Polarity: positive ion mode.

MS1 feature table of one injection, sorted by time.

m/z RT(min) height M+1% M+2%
143.965 16.02 7.8e1 - -
708.715 16.02 3.9e1 - -
222.152 16.03 1.1e2 - -
332.302 16.03 8.9e1 - -
226.958 16.03 8.2e1 - -
103.960 16.03 2.6e1 - -
456.461 16.03 2.6e1 - -
662.659 16.04 1.1e2 - -
649.629 16.04 6.9e1 - -
549.522 16.04 5.3e1 - -
638.651 16.05 9.7e1 - -
690.686 16.05 7.5e1 - -
539.539 16.05 6.5e1 - -
718.722 16.05 5.8e1 - -
145.961 16.05 3.7e1 - -
630.598 16.06 1.0e2 - -
637.636 16.06 7.7e1 - -
704.707 16.06 6.9e1 - -
682.659 16.06 5.3e1 - -
707.722 16.06 3.1e1 - -
636.641 16.07 1.1e2 - -
542.549 16.07 6.0e1 - -
393.315 16.07 2.3e1 - -
574.545 16.08 9.9e1 - -
658.635 16.08 9.2e1 - -
688.670 16.08 8.0e1 - -
537.522 16.08 6.1e1 - -
674.658 16.08 7.8e1 - -
520.499 16.08 7.0e1 - -
494.477 16.08 5.4e1 51 -
700.681 16.08 5.2e1 - -
509.492 16.08 3.8e1 - -
597.614 16.09 6.7e1 - -
506.471 16.09 5.3e1 - -
584.485 16.09 3.1e1 - -
605.575 16.10 8.5e1 - -
551.536 16.10 8.1e1 - -
549.528 16.10 6.4e1 - -
555.560 16.10 6.2e1 - -
146.983 16.10 3.6e1 - -
149.937 16.10 1.6e1 - -
662.666 16.11 1.1e2 - -
649.653 16.11 8.2e1 - -
661.653 16.11 5.9e1 - -
671.607 16.11 3.1e1 - -
102.086 16.11 2.4e1 - -
674.645 16.12 8.4e1 - -
140.996 16.12 5.0e1 - -
542.561 16.12 4.7e1 - -
141.989 16.12 3.7e1 - -
112.515 16.12 3.2e1 - -
186.989 16.12 3.2e1 - -
450.387 16.12 1.7e1 - -
569.574 16.13 6.3e1 - -
570.464 16.13 3.0e1 - -
485.490 16.13 2.2e1 - -
636.652 16.13 1.2e2 - -
548.523 16.13 1.0e2 - -
522.503 16.13 1.0e2 - -
676.679 16.13 8.9e1 - -
609.610 16.13 8.0e1 - -
675.659 16.13 6.1e1 - -
662.654 16.14 1.1e2 - -
406.335 16.14 9.8e1 - -
652.672 16.14 8.7e1 52 -
574.531 16.14 8.6e1 - -
628.588 16.14 7.2e1 - -
661.642 16.14 5.3e1 - -
710.682 16.14 4.6e1 - -
559.491 16.14 3.4e1 - -
802.777 16.14 1.4e1 - -
536.516 16.15 1.1e2 - -
664.670 16.15 1.0e2 - -
621.611 16.15 8.9e1 - -
617.584 16.15 7.6e1 - -
607.605 16.16 9.9e1 - -
702.701 16.16 5.9e1 - -
720.743 16.16 4.9e1 - -
136.028 16.16 3.1e1 - -
644.624 16.17 1.0e2 - -
638.657 16.17 1.0e2 - -
496.488 16.17 7.7e1 - -
551.523 16.17 7.4e1 - -
724.715 16.17 3.6e1 - -
530.504 16.17 2.5e1 - -
469.460 16.17 1.7e1 - -
624.645 16.18 1.1e2 - -
650.646 16.18 1.0e2 - -
184.989 16.18 7.0e1 - -
250.184 16.18 6.5e1 - -
497.500 16.18 3.5e1 - -
144.986 16.19 8.9e1 - -
574.540 16.19 8.3e1 - -
692.695 16.19 7.2e1 - -
508.499 16.19 7.0e1 - -
629.581 16.19 6.2e1 - -
146.987 16.19 3.7e1 - -
572.516 16.19 5.9e1 - -
456.457 16.19 2.0e1 - -
534.505 16.20 8.4e1 - -
560.511 16.20 7.4e1 - -
691.684 16.20 5.4e1 - -
584.619 16.20 5.0e1 - -
778.752 16.20 1.7e1 - -
646.627 16.21 1.1e2 - -
607.594 16.21 8.6e1 - -
362.931 16.21 3.7e1 - -
579.567 16.22 9.8e1 - -
540.556 16.22 9.2e1 - -
111.521 16.22 3.0e1 - -
480.446 16.22 3.0e1 - -
102.091 16.22 2.4e1 - -
226.958 16.23 9.2e1 - -
570.588 16.23 6.7e1 - -
659.617 16.23 5.4e1 - -
1226.322 16.23 2.1e1 - -
524.518 16.24 1.1e2 - -
649.648 16.24 7.2e1 - -
685.633 16.24 3.4e1 - -
518.465 16.24 3.1e1 - -
745.735 16.24 2.4e1 - -
144.990 16.24 8.9e1 - -
690.680 16.24 8.2e1 - -
688.674 16.24 7.7e1 - -
645.628 16.24 6.1e1 - -
537.526 16.24 5.6e1 - -
430.932 16.24 4.8e1 - -
427.301 16.24 2.3e1 - -
678.697 16.25 8.7e1 - -
498.507 16.25 6.2e1 - -
558.508 16.25 4.8e1 - -
413.278 16.25 4.1e1 - -
579.571 16.26 1.0e2 - -
642.219 16.26 9.7e1 - -
704.715 16.26 7.8e1 - -
672.650 16.26 7.6e1 - -
512.505 16.26 6.6e1 - -
141.989 16.26 3.2e1 - -
115.086 16.26 2.2e1 - -
581.591 16.27 9.8e1 - -
656.618 16.27 6.7e1 - -
546.505 16.27 6.7e1 - -
186.984 16.27 2.6e1 - -
593.584 16.28 1.2e2 - -
624.634 16.28 1.1e2 - -
553.541 16.28 7.0e1 - -
689.655 16.28 6.3e1 - -
654.607 16.28 5.6e1 - -
670.627 16.28 5.5e1 - -
507.463 16.28 3.1e1 - -
519.480 16.28 2.6e1 - -
504.462 16.28 2.4e1 - -
595.596 16.29 1.1e2 - -
533.493 16.29 3.2e1 - -
129.993 16.29 2.9e1 - -
534.511 16.30 9.0e1 - -
633.612 16.30 8.6e1 - -
658.627 16.30 8.6e1 - -
609.612 16.30 8.3e1 - -
336.329 16.30 1.1e2 - -
660.640 16.30 9.8e1 - -
683.643 16.30 4.4e1 - -
355.273 16.30 1.9e1 - -
644.608 16.31 1.0e2 - -
520.484 16.31 7.9e1 - -
665.665 16.31 6.1e1 - -
560.523 16.32 8.4e1 - -
707.690 16.32 4.6e1 - -
627.561 16.32 3.5e1 - -
103.957 16.32 2.7e1 - -
638.651 16.33 9.5e1 - -
609.595 16.33 8.7e1 - -
692.700 16.33 8.5e1 - -
265.969 16.33 5.1e1 - -
653.681 16.33 3.3e1 - -
540.549 16.34 1.0e2 - -
698.668 16.34 5.1e1 - -
682.626 16.34 3.3e1 - -
697.621 16.34 2.9e1 - -
664.672 16.35 1.1e2 - -
536.515 16.35 1.0e2 - -
508.490 16.35 8.0e1 - -
525.519 16.35 6.2e1 - -
662.662 16.35 1.0e2 - -
144.985 16.35 9.7e1 - -
565.549 16.35 7.9e1 - -
657.623 16.35 6.9e1 - -
558.503 16.35 5.2e1 - -
577.544 16.36 8.5e1 - -
623.631 16.36 7.4e1 - -
158.973 16.36 6.6e1 - -
537.507 16.36 5.8e1 - -
689.663 16.36 5.5e1 - -
226.957 16.37 1.2e2 - -
524.519 16.37 9.9e1 - -
628.578 16.37 7.3e1 - -
647.629 16.37 7.1e1 - -
720.737 16.37 5.9e1 - -
585.569 16.37 2.4e1 - -
605.575 16.38 8.9e1 - -
681.650 16.38 5.0e1 - -
676.688 16.39 8.2e1 - -
484.486 16.39 4.4e1 - -
490.434 16.39 1.8e1 - -
650.655 16.40 1.1e2 - -
619.581 16.40 8.5e1 - -
603.559 16.40 6.3e1 - -
569.581 16.40 5.8e1 - -
338.346 16.40 4.0e1 - -
610.624 16.41 1.2e2 - -
658.634 16.41 9.5e1 - -
657.606 16.41 4.7e1 - -
534.513 16.41 8.2e1 - -
659.614 16.41 5.8e1 - -
532.486 16.41 5.0e1 - -
518.465 16.41 4.3e1 - -
685.654 16.41 4.1e1 - -
544.492 16.41 3.5e1 - -
464.421 16.41 2.0e1 - -
549.513 16.42 5.4e1 - -
573.509 16.42 5.4e1 - -
509.502 16.42 3.7e1 - -
786.763 16.42 2.5e1 - -
637.636 16.43 7.8e1 - -
690.685 16.43 7.3e1 - -
691.684 16.43 5.4e1 - -
793.576 16.43 5.1e1 - -
653.656 16.43 4.4e1 - -
747.751 16.43 2.5e1 - -
391.288 16.43 1.8e1 - -
540.547 16.44 1.1e2 - -
538.529 16.44 1.1e2 - -
616.589 16.44 1.0e2 - -
676.676 16.44 8.7e1 - -
575.504 16.44 6.7e1 - -
541.530 16.44 4.4e1 - -
585.496 16.44 2.8e1 - -
111.524 16.44 2.1e1 - -
149.931 16.44 1.9e1 - -
465.415 16.44 1.7e1 - -
678.690 16.45 9.6e1 - -
129.995 16.45 3.2e1 - -
103.960 16.45 2.9e1 - -
147.937 16.45 2.0e1 - -
650.661 16.46 1.1e2 - -
619.597 16.46 9.3e1 - -
591.573 16.46 9.0e1 - -
512.524 16.46 8.3e1 - -
170.103 16.46 2.0e1 - -
536.522 16.46 1.1e2 - -
600.550 16.46 6.8e1 - -
520.495 16.46 6.2e1 - -
634.889 16.46 2.7e1 - -
554.569 16.47 1.2e2 - -
588.554 16.47 9.0e1 - -
631.600 16.48 8.5e1 - -
615.562 16.48 6.2e1 - -
736.739 16.48 3.6e1 - -
397.335 16.49 8.1e1 - -
635.621 16.49 8.0e1 - -
522.494 16.49 7.7e1 - -
603.560 16.49 7.3e1 - -
671.643 16.49 4.8e1 - -
712.675 16.49 3.9e1 - -
548.512 16.50 9.2e1 - -
633.613 16.50 8.5e1 - -
692.704 16.50 7.6e1 - -
678.680 16.50 7.0e1 - -
610.196 16.51 1.1e2 - -
644.620 16.51 9.6e1 - -
647.621 16.51 9.4e1 - -
656.597 16.51 8.4e1 - -
686.667 16.51 5.9e1 - -
733.721 16.51 4.2e1 - -
638.662 16.52 9.3e1 - -
591.559 16.52 7.4e1 - -
553.561 16.52 7.0e1 - -
550.524 16.53 1.2e2 - -
684.643 16.53 6.0e1 - -
556.572 16.53 5.3e1 - -
602.574 16.54 1.0e2 - -
717.712 16.54 3.5e1 - -
566.885 16.54 3.1e1 - -
105.955 16.54 1.8e1 - -
567.565 16.55 9.0e1 - -
526.524 16.55 8.3e1 - -
158.970 16.55 7.9e1 - -
683.647 16.55 5.1e1 - -
772.782 16.55 2.5e1 - -
171.157 16.55 2.0e1 - -
650.662 16.56 1.0e2 - -
635.632 16.56 9.2e1 - -
1227.312 16.56 4.5e1 - -
588.538 16.57 7.7e1 - -
614.559 16.57 7.5e1 - -
617.590 16.57 7.3e1 - -
510.502 16.57 7.1e1 - -
719.687 16.57 4.1e1 - -
556.455 16.57 2.1e1 - -
658.631 16.57 1.1e2 - -
674.658 16.57 9.1e1 - -
583.596 16.57 8.0e1 - -
508.493 16.57 5.8e1 - -
1225.315 16.57 5.0e1 - -
596.601 16.58 1.1e2 - -
555.575 16.58 5.0e1 - -
468.448 16.58 2.8e1 - -
522.507 16.59 9.2e1 - -
688.668 16.59 6.5e1 - -
549.518 16.59 5.8e1 - -
671.615 16.59 5.8e1 - -
496.477 16.60 5.6e1 - -
466.417 16.60 2.9e1 - -
609.619 16.61 9.0e1 - -
605.577 16.61 8.7e1 - -
591.567 16.61 8.3e1 - -
644.610 16.61 8.0e1 - -
341.283 16.61 2.2e1 - -
486.456 16.61 1.8e1 - -
139.997 16.61 1.5e1 - -
144.988 16.62 8.2e1 - -
672.648 16.62 7.8e1 - -
573.483 16.62 5.2e1 - -
136.026 16.62 3.3e1 - -
664.676 16.62 9.2e1 - -
628.580 16.62 7.0e1 - -
443.342 16.62 3.9e1 - -
493.436 16.63 2.1e1 - -
636.632 16.64 1.1e2 - -
546.497 16.64 6.6e1 - -
441.349 16.64 5.1e1 - -
756.736 16.64 2.9e1 - -
147.939 16.64 2.4e1 - -
158.970 16.65 8.5e1 - -
674.651 16.65 8.5e1 - -
642.604 16.65 7.5e1 - -
362.936 16.65 5.9e1 - -
643.606 16.65 5.4e1 - -
663.660 16.66 8.0e1 - -
551.522 16.66 5.8e1 - -
498.504 16.66 5.7e1 - -
600.568 16.66 5.5e1 - -
499.492 16.66 1.9e1 - -
653.639 16.67 4.8e1 - -
484.486 16.67 3.7e1 - -
630.590 16.68 1.0e2 - -
621.611 16.68 9.3e1 - -
617.573 16.68 8.4e1 - -
601.555 16.68 5.1e1 - -
597.503 16.68 2.6e1 - -
692.701 16.68 7.9e1 - -
513.523 16.68 3.1e1 - -
505.448 16.68 2.1e1 - -
660.642 16.69 1.0e2 - -
635.624 16.69 9.5e1 - -
548.517 16.69 8.8e1 - -
371.308 16.69 7.6e1 - -
615.560 16.69 5.5e1 - -
511.514 16.69 4.1e1 - -
566.871 16.69 3.8e1 - -
494.468 16.69 3.7e1 - -
102.091 16.69 1.8e1 - -
498.905 16.70 4.1e1 - -
605.584 16.71 1.1e2 - -
554.568 16.71 1.1e2 - -
647.626 16.71 9.0e1 - -
631.585 16.71 7.9e1 - -
355.290 16.71 3.3e1 - -
770.847 16.71 3.0e1 - -
543.448 16.71 2.6e1 - -
401.969 16.71 2.1e1 - -
662.657 16.72 1.1e2 - -
576.557 16.72 1.1e2 - -
497.505 16.72 2.5e1 - -
602.567 16.73 1.1e2 - -
577.544 16.73 8.3e1 - -
623.631 16.73 8.2e1 - -
512.521 16.73 6.8e1 - -
492.460 16.73 4.1e1 - -
536.515 16.73 9.2e1 - -
520.488 16.73 6.0e1 - -
670.603 16.73 5.2e1 - -
607.598 16.74 1.0e2 - -
588.546 16.74 9.9e1 - -
430.920 16.74 9.9e1 - -
635.630 16.74 9.5e1 - -
688.683 16.74 7.5e1 - -
525.520 16.74 4.6e1 - -
731.710 16.74 3.5e1 - -
759.709 16.74 2.8e1 - -
609.606 16.75 9.7e1 - -
645.602 16.75 7.9e1 - -
589.546 16.75 7.8e1 - -
115.088 16.75 7.5e1 - -
684.637 16.75 6.3e1 - -
640.592 16.75 5.4e1 - -
558.510 16.75 4.6e1 - -
724.678 16.75 3.8e1 - -
619.592 16.76 1.1e2 - -
593.584 16.76 1.0e2 - -
